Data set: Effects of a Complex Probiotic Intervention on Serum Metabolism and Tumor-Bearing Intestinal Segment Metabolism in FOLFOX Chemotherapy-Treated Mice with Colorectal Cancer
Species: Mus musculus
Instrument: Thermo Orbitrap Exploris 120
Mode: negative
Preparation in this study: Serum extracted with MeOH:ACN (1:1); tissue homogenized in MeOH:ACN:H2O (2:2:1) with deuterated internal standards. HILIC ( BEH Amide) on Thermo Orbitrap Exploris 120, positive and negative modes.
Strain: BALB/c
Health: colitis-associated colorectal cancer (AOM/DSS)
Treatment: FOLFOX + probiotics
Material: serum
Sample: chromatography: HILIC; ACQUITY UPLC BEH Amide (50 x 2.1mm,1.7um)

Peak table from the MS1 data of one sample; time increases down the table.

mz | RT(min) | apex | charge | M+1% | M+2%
660.291 | 4.47 | 1.8e5 | 2 | 64 | -
721.806 | 4.47 | 3.0e4 | 2 | 77 | -
174.988 | 4.49 | 2.7e5 | 1 | 6 | -
494.681 | 4.49 | 2.8e4 | 2 | 44 | -
688.285 | 4.51 | 3.7e4 | 2 | 61 | -
387.025 | 4.51 | 2.6e4 | - | - | -
781.317 | 4.53 | 8.7e5 | 2 | 74 | -
520.542 | 4.53 | 7.8e4 | 3 | 71 | -
792.308 | 4.53 | 6.5e4 | 2 | 96 | -
817.842 | 4.53 | 2.2e4 | - | - | -
696.282 | 4.55 | 1.1e5 | 2 | 82 | -
561.217 | 4.55 | 4.1e4 | - | - | -
299.005 | 4.55 | 3.6e4 | - | - | -
803.829 | 4.56 | 2.5e5 | - | - | -
254.014 | 4.56 | 8.0e4 | - | - | -
851.824 | 4.56 | 4.5e4 | 2 | 63 | -
788.821 | 4.56 | 3.8e4 | - | - | -
381.008 | 4.56 | 3.2e4 | - | - | -
102.027 | 4.56 | 3.1e4 | - | - | -
344.957 | 4.56 | 3.0e4 | - | - | -
305.022 | 4.56 | 2.7e4 | - | - | -
141.016 | 4.57 | 9.9e5 | - | - | -
768.327 | 4.57 | 7.3e5 | 2 | 78 | -
829.842 | 4.57 | 2.6e5 | 2 | 90 | -
545.565 | 4.57 | 2.6e5 | 3 | 71 | -
90.984 | 4.57 | 1.2e5 | - | - | -
837.828 | 4.57 | 1.2e5 | 2 | 82 | -
147.029 | 4.57 | 9.8e4 | - | - | -
91.039 | 4.57 | 9.4e4 | - | - | -
840.832 | 4.57 | 9.2e4 | 2 | 92 | -
779.319 | 4.57 | 7.5e4 | 2 | 70 | -
789.829 | 4.57 | 7.4e4 | - | - | -
88.040 | 4.57 | 6.0e4 | - | - | -
859.810 | 4.57 | 5.8e4 | - | - | -
511.882 | 4.57 | 5.0e4 | - | - | -
91.095 | 4.57 | 4.3e4 | - | - | -
154.974 | 4.57 | 3.2e4 | - | - | -
85.370 | 4.57 | 2.8e4 | - | - | -
860.311 | 4.57 | 2.8e4 | - | - | -
867.837 | 4.57 | 2.6e4 | 2 | 86 | -
133.014 | 4.58 | 1.2e6 | - | - | -
103.040 | 4.58 | 3.8e5 | - | - | -
787.316 | 4.58 | 8.8e4 | 2 | 84 | -
848.819 | 4.58 | 6.6e4 | 2 | 103 | -
98.024 | 4.58 | 4.1e4 | - | - | -
87.008 | 4.58 | 4.1e4 | - | - | -
807.313 | 4.58 | 2.6e4 | - | - | -
202.026 | 4.58 | 2.5e4 | - | - | -
870.803 | 4.58 | 2.2e4 | - | - | -
89.024 | 4.60 | 9.4e5 | - | - | -
101.024 | 4.60 | 5.6e5 | - | - | -
796.322 | 4.60 | 1.7e5 | 2 | 78 | -
117.019 | 4.60 | 1.6e5 | - | - | -
195.050 | 4.60 | 1.2e5 | - | - | -
145.014 | 4.60 | 9.3e4 | - | - | -
143.991 | 4.60 | 8.1e4 | - | - | -
131.035 | 4.60 | 5.3e4 | - | - | -
178.983 | 4.60 | 3.5e4 | - | - | -
71.014 | 4.60 | 2.5e4 | - | - | -
259.022 | 4.60 | 2.4e4 | - | - | -
253.018 | 4.60 | 2.3e4 | - | - | -
171.066 | 4.60 | 2.2e4 | - | - | -
75.008 | 4.60 | 2.1e4 | - | - | -
896.901 | 4.61 | 8.9e4 | 2 | 107 | -
101.981 | 4.61 | 7.1e4 | - | - | -
899.877 | 4.61 | 5.6e4 | - | - | -
163.024 | 4.61 | 4.0e4 | - | - | -
274.975 | 4.61 | 3.6e4 | - | - | -
236.987 | 4.61 | 3.4e4 | - | - | -
846.378 | 4.61 | 2.8e4 | - | - | -
99.008 | 4.61 | 2.7e4 | - | - | -
88.988 | 4.62 | 1.3e6 | 1 | 3 | 1
804.320 | 4.62 | 7.4e5 | 2 | 76 | -
535.877 | 4.62 | 1.0e5 | 3 | 76 | -
815.311 | 4.62 | 7.9e4 | 2 | 63 | -
312.855 | 4.62 | 5.6e4 | - | - | -
161.009 | 4.62 | 4.8e4 | - | - | -
115.040 | 4.62 | 3.2e4 | - | - | -
242.079 | 4.62 | 3.1e4 | - | - | -
149.046 | 4.62 | 3.0e4 | - | - | -
967.355 | 4.62 | 2.9e4 | - | - | -
382.976 | 4.62 | 2.9e4 | - | - | -
223.019 | 4.62 | 2.5e4 | - | - | -
176.043 | 4.62 | 2.4e4 | - | - | -
314.857 | 4.62 | 2.3e4 | - | - | -
1088.525 | 4.64 | 3.9e4 | - | - | -
170.990 | 4.64 | 2.9e4 | - | - | -
304.999 | 4.65 | 4.5e4 | - | - | -
1088.402 | 4.65 | 3.2e4 | - | - | -
274.989 | 4.65 | 2.8e4 | - | - | -
263.952 | 4.65 | 2.3e4 | - | - | -
870.720 | 4.65 | 2.2e4 | - | - | -
1088.275 | 4.66 | 4.5e4 | 1 | 44 | -
967.465 | 4.66 | 4.0e4 | 3 | 103 | -
378.962 | 4.66 | 3.0e4 | - | - | -
870.618 | 4.66 | 2.7e4 | - | - | -
308.854 | 4.66 | 2.2e4 | - | - | -
1088.648 | 4.68 | 5.9e4 | - | - | -
967.245 | 4.68 | 2.8e4 | 3 | 267 | -
239.016 | 4.68 | 2.8e4 | - | - | -
274.140 | 4.68 | 2.4e4 | - | - | -
967.687 | 4.69 | 7.0e4 | - | - | -
1089.025 | 4.69 | 3.7e4 | - | - | -
870.919 | 4.69 | 2.2e4 | - | - | -
824.249 | 4.70 | 5.1e4 | 2 | 61 | -
239.039 | 4.72 | 1.2e5 | - | - | -
205.035 | 4.72 | 3.4e4 | - | - | -
155.065 | 4.72 | 3.1e4 | - | - | -
1088.900 | 4.74 | 5.1e4 | - | - | -
968.022 | 4.74 | 3.2e4 | - | - | -
103.040 | 4.75 | 2.9e5 | - | - | -
236.064 | 4.75 | 3.7e4 | - | - | -
425.080 | 4.77 | 2.9e4 | - | - | -
611.143 | 4.78 | 2.3e4 | - | - | -
1088.775 | 4.83 | 5.3e4 | - | - | -
141.016 | 4.85 | 7.3e5 | - | - | -
133.014 | 4.85 | 4.9e5 | - | - | -
116.928 | 4.85 | 1.2e5 | - | - | -
111.008 | 4.85 | 9.9e4 | - | - | -
216.059 | 4.85 | 4.6e4 | - | - | -
118.998 | 4.85 | 2.4e4 | - | - | -
154.062 | 4.86 | 3.6e5 | - | - | -
103.040 | 4.86 | 3.1e5 | - | - | -
213.085 | 4.86 | 5.3e4 | - | - | -
290.953 | 4.86 | 2.8e4 | - | - | -
270.002 | 4.87 | 4.6e4 | - | - | -
293.996 | 4.89 | 3.2e4 | - | - | -
305.047 | 4.89 | 2.7e4 | - | - | -
131.082 | 4.90 | 1.4e5 | - | - | -
255.107 | 4.90 | 6.4e4 | - | - | -
870.719 | 4.90 | 2.4e4 | - | - | -
88.988 | 4.91 | 2.8e5 | - | - | -
330.031 | 4.91 | 7.0e4 | - | - | -
1089.152 | 4.91 | 2.7e4 | - | - | -
146.965 | 4.92 | 1.1e6 | - | - | -
145.098 | 4.92 | 3.2e5 | - | - | -
173.104 | 4.94 | 2.3e5 | - | - | -
320.047 | 4.94 | 5.0e4 | - | - | -
258.081 | 4.94 | 3.2e4 | - | - | -
174.946 | 4.94 | 3.0e4 | - | - | -
96.969 | 4.95 | 7.8e4 | - | - | -
385.933 | 4.95 | 2.9e4 | - | - | -
328.026 | 4.95 | 2.6e4 | - | - | -
278.000 | 4.96 | 5.4e5 | - | - | -
133.014 | 4.96 | 3.7e5 | - | - | -
355.977 | 4.96 | 2.4e5 | - | - | -
319.062 | 4.96 | 8.7e4 | - | - | -
230.075 | 4.96 | 8.6e4 | - | - | -
433.954 | 4.96 | 5.0e4 | - | - | -
279.996 | 4.96 | 4.5e4 | - | - | -
283.256 | 4.96 | 4.0e4 | - | - | -
357.973 | 4.96 | 2.8e4 | - | - | -
398.024 | 4.96 | 2.3e4 | - | - | -
229.979 | 4.96 | 2.2e4 | - | - | -
145.098 | 4.99 | 3.3e5 | 1 | 7 | -
227.101 | 5.00 | 1.1e5 | - | - | -
398.123 | 5.00 | 9.1e4 | - | - | -
348.041 | 5.00 | 6.0e4 | 1 | 20 | -
313.185 | 5.01 | 2.5e4 | - | - | -
356.977 | 5.03 | 4.8e4 | - | - | -
451.874 | 5.03 | 2.8e4 | - | - | -
296.919 | 5.03 | 2.4e4 | - | - | -
403.943 | 5.04 | 5.5e4 | 1 | 24 | 19
278.999 | 5.05 | 5.6e4 | - | - | -
237.957 | 5.05 | 4.4e4 | - | - | -
249.986 | 5.05 | 3.5e4 | - | - | -
313.930 | 5.06 | 1.8e6 | - | - | -
391.907 | 5.06 | 5.8e5 | - | - | -
314.929 | 5.06 | 3.2e5 | - | - | -
295.919 | 5.06 | 1.5e5 | - | - | -
373.896 | 5.06 | 1.2e5 | - | - | -
393.903 | 5.06 | 7.9e4 | - | - | -
307.956 | 5.06 | 5.9e4 | - | - | -
469.160 | 5.06 | 2.3e4 | - | - | -
311.901 | 5.06 | 2.2e4 | - | - | -
247.989 | 5.09 | 4.0e5 | - | - | -
244.960 | 5.09 | 4.9e4 | - | - | -
191.008 | 5.09 | 2.2e4 | - | - | -
141.016 | 5.10 | 6.5e5 | - | - | -
325.966 | 5.10 | 1.4e5 | 1 | 18 | 15
248.988 | 5.10 | 4.3e4 | - | - | -
307.150 | 5.10 | 2.7e4 | - | - | -
191.010 | 5.10 | 2.2e4 | - | - | -
103.040 | 5.11 | 3.4e5 | - | - | -
192.022 | 5.11 | 1.8e5 | 1 | 23 | -
315.926 | 5.11 | 1.8e5 | - | - | -
234.913 | 5.11 | 2.3e4 | - | - | -
294.992 | 5.13 | 1.2e5 | 1 | 9 | -
146.965 | 5.14 | 8.4e5 | - | - | -
126.905 | 5.15 | 5.2e4 | - | - | -
374.895 | 5.15 | 2.6e4 | - | - | -
232.924 | 5.17 | 4.3e5 | - | - | -
88.988 | 5.17 | 3.3e5 | - | - | -
236.952 | 5.17 | 2.6e5 | - | - | -
292.890 | 5.17 | 1.8e5 | - | - | -
237.950 | 5.17 | 1.6e5 | - | - | -
392.907 | 5.17 | 1.4e5 | - | - | -
310.901 | 5.17 | 1.2e5 | - | - | -
469.884 | 5.17 | 1.0e5 | 1 | 21 | 22
82.954 | 5.17 | 7.4e4 | - | - | -
